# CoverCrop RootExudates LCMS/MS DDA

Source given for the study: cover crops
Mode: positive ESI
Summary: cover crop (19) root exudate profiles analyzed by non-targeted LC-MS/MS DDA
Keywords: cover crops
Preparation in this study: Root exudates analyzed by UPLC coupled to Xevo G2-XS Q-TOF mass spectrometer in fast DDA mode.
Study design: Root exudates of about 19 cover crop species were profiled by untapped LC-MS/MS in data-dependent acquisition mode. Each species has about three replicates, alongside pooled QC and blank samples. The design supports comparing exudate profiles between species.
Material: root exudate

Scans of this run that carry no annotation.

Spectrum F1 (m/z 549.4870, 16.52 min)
Ion m/z	int
160.971	5
177.015	6
177.023	7
208.894	7
226.951	7
226.959	7
260.093	7
289.184	7
344.992	6
381.139	8
398.167	12
549.485	100

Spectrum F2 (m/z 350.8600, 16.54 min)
Ion m/z	int
210.010	4
211.007	5
212.007	11
213.003	7
227.035	4
229.035	11
268.062	33
269.065	25
270.060	100

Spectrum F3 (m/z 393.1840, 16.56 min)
Ion m/z	int
154.094	54
158.104	20
174.135	30
226.058	10
247.722	9
255.850	13
268.332	9
273.833	10
282.863	9
282.874	37
282.893	20
287.827	21
290.224	33
290.819	9
300.811	11
301.322	8
310.871	100
334.848	16

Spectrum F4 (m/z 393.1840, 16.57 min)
Ion m/z	int
189.941	20
225.998	22
264.873	28
271.818	19
277.860	18
282.877	19
282.898	22
286.827	26
291.334	23
310.835	29
310.863	100
310.889	49
311.829	60
311.884	19
312.838	34
334.841	77
334.869	36
335.072	23

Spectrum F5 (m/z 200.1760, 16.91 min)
Ion m/z	int
55.932	9
55.938	13
71.933	9
72.931	8
72.939	63
89.941	14
93.976	6
96.937	9
96.962	100
97.964	10
99.965	12
113.966	20
116.927	18
117.936	18
122.941	6
122.949	16
124.895	9
130.905	7
